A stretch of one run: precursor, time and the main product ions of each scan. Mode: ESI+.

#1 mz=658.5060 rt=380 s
129.072 17
131.054 15
141.022 12
146.958 14
157.132 12
161.107 13
177.094 12
184.051 20
203.083 21
258.284 13
259.150 100
260.156 14
303.235 13
327.183 12
361.162 14
362.163 13
394.215 13
395.301 12
403.014 12
425.308 14
460.283 14
587.765 11

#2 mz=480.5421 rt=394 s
84.993 9
98.946 6
100.086 7
102.076 6
121.061 7
144.073 7
153.022 6
179.966 8
184.050 15
205.204 6
228.248 6
254.753 7
257.249 7
270.261 7
271.291 6
284.281 7
284.306 8
289.282 6
363.233 6
440.772 6
477.001 6
480.542 100

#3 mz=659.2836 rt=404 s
95.050 23
145.034 16
189.086 16
217.101 16
265.167 13
283.265 16
300.124 17
303.215 15
309.090 13
329.142 13
353.254 17
415.182 13
461.298 15
526.180 14
531.271 13
582.140 16
628.528 15
638.317 18
639.307 15
647.073 16
657.492 29
659.282 100

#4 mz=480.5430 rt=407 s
79.932 4
80.074 4
83.047 4
84.991 4
95.051 4
98.944 4
108.033 4
144.080 4
157.915 4
159.092 4
208.188 4
228.247 6
255.181 4
256.244 11
256.285 4
279.257 4
354.241 5
378.252 4
392.827 3
423.330 4
444.192 4
480.542 100

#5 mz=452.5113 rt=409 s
91.017 9
95.050 11
111.084 15
111.099 10
120.052 9
154.991 11
155.154 12
156.933 10
161.049 9
187.014 33
203.042 9
220.098 11
225.132 10
244.268 11
245.260 9
257.243 9
257.285 9
321.099 9
381.977 12
414.239 11
450.337 11
452.511 100

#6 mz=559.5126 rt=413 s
111.084 16
119.054 14
130.034 17
139.102 16
184.046 16
185.061 15
211.087 15
271.210 14
323.268 16
328.335 13
356.046 15
362.018 15
387.072 13
399.133 14
446.299 13
456.248 19
459.421 14
486.290 13
499.841 15
519.244 22
557.387 14
559.513 100

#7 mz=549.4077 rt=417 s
81.028 12
83.050 14
95.049 17
123.089 11
127.083 13
149.031 13
150.033 13
151.982 19
155.115 18
207.071 12
265.125 13
270.300 13
271.172 18
299.203 28
383.306 13
418.314 12
439.367 32
440.371 23
461.358 34
508.537 12
547.417 13
549.410 100

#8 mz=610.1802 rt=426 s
149.017 27
167.037 17
221.066 18
239.076 31
264.248 16
266.984 16
268.284 17
281.040 18
284.995 45
285.999 17
286.294 15
299.047 64
300.049 15
301.048 29
313.260 17
355.060 100
356.057 36
357.062 21
415.030 20
418.988 18
606.697 14
608.473 22

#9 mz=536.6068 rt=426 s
60.954 6
99.080 6
112.038 6
145.953 6
151.051 6
174.994 6
184.047 8
250.239 6
264.258 7
270.307 14
281.280 16
282.264 52
283.268 12
284.284 9
299.293 9
301.304 6
329.074 6
437.281 6
492.554 6
501.162 6
534.477 6
536.608 100

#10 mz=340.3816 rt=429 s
95.054 11
104.999 18
153.095 9
163.056 12
169.075 10
173.048 9
187.060 9
214.075 11
215.070 21
221.061 15
234.103 9
240.211 8
244.084 9
255.104 8
279.128 10
280.175 11
296.136 21
297.153 8
305.098 8
315.138 8
332.038 10
340.385 100

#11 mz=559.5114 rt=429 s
131.002 7
134.976 7
145.075 8
149.073 9
166.070 10
182.063 10
184.047 10
189.130 7
209.101 7
272.245 10
283.271 8
295.206 8
302.254 7
307.241 8
348.254 8
373.831 8
377.174 7
421.350 7
500.317 8
501.322 15
556.927 7
559.515 100

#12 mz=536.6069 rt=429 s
97.072 7
104.073 19
109.067 6
193.101 7
206.882 6
210.103 8
237.103 7
244.243 8
281.278 14
282.264 36
299.295 34
300.295 8
325.309 7
362.362 6
420.240 9
440.876 7
492.538 8
520.415 6
522.510 6
533.540 7
534.596 6
536.608 100

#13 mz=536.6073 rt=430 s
79.112 6
81.034 6
84.992 6
104.075 17
105.079 6
184.053 8
209.097 6
237.089 8
244.248 8
256.246 7
281.282 8
282.264 41
283.163 9
283.268 9
299.293 19
418.282 5
477.830 7
481.370 7
492.537 6
534.548 8
534.593 7
536.606 100

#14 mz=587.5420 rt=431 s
99.043 9
105.077 9
121.073 7
212.099 9
255.215 9
259.259 8
268.277 7
272.071 8
283.245 12
306.268 8
309.282 8
311.061 8
315.205 7
321.127 11
365.703 11
441.427 9
445.308 10
520.431 9
584.427 8
585.476 11
585.570 9
587.545 100

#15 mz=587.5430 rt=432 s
110.047 13
124.054 11
181.042 9
269.229 7
283.240 10
284.252 14
300.321 10
306.269 16
340.950 9
348.246 8
361.276 10
373.169 9
433.320 11
441.665 8
443.200 8
448.232 8
515.932 7
547.517 11
549.179 9
555.416 8
584.479 7
587.543 100

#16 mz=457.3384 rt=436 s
86.058 16
95.050 17
116.020 37
140.080 16
155.055 16
169.095 15
172.053 17
174.999 16
240.253 70
252.249 18
266.265 15
298.243 100
298.288 22
299.247 29
304.091 15
327.295 17
337.801 15
338.152 18
416.256 16
417.218 16
454.494 28
457.340 52

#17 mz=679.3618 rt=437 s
124.969 5
184.051 100
185.052 10
215.127 10
223.033 6
243.157 6
271.191 16
279.100 18
280.104 5
335.166 24
336.167 6
453.115 16
509.180 39
510.182 19
551.325 9
565.244 23
566.247 11
621.309 21
622.307 17
643.288 37
663.441 7
677.497 6

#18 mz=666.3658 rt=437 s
186.104 10
213.144 15
215.124 17
223.037 21
233.157 15
279.099 32
279.194 9
283.251 9
335.164 11
336.160 17
434.151 9
453.115 20
454.113 10
505.399 11
509.180 41
510.186 24
552.328 13
565.244 34
566.242 18
621.307 100
622.311 48
645.292 12

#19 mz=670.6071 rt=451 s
96.997 13
109.069 14
111.049 14
120.938 13
133.053 14
166.070 22
166.094 14
167.118 13
200.931 13
271.167 14
282.272 13
283.252 21
311.282 21
314.813 15
316.293 13
361.272 13
362.244 15
479.239 15
629.367 15
668.537 17
668.617 18
670.608 100

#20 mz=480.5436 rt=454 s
80.909 3
85.065 3
88.036 3
120.048 3
167.960 3
177.137 3
184.863 3
222.206 3
228.239 3
254.261 3
256.247 12
256.282 3
257.249 4
270.304 3
284.283 4
322.333 3
337.100 5
338.098 3
353.374 3
425.293 3
464.509 4
480.543 100

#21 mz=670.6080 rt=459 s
82.096 11
148.060 12
165.091 11
173.092 13
184.055 15
190.055 13
251.107 11
283.243 19
311.287 24
328.263 13
337.094 24
337.293 12
347.089 14
354.885 11
358.162 11
359.024 13
445.446 12
466.530 13
650.221 13
667.519 11
668.513 13
670.606 100

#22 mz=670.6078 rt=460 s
109.069 12
143.075 14
151.114 14
168.047 16
177.067 14
184.045 29
189.091 13
197.173 13
204.069 17
216.827 12
243.197 13
270.957 17
283.246 21
290.108 12
311.273 22
337.093 17
495.269 13
551.446 13
667.068 12
667.517 19
668.606 13
670.606 100

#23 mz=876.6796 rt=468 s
82.035 14
86.058 11
155.092 10
184.051 100
185.061 12
217.052 13
227.168 11
317.294 12
357.173 9
427.237 11
430.019 14
504.326 10
536.493 11
599.523 12
601.520 15
602.512 14
627.222 10
772.296 11
815.584 12
818.604 10
872.703 10
876.687 17

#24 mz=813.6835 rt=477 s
55.052 7
115.998 9
117.877 7
138.023 11
142.984 7
168.037 7
169.103 9
184.050 100
185.058 14
189.039 7
189.967 7
204.072 7
219.930 8
231.146 7
235.086 7
242.172 7
264.260 7
277.164 7
305.118 7
543.010 7
697.767 7
738.803 9

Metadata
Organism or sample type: Homo sapiens
Instrument: maXis
Sample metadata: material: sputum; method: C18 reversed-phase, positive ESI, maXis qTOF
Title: Cross Sectional CF Sputum Samples
Tags: cystic fibrosis, sputum
MassIVE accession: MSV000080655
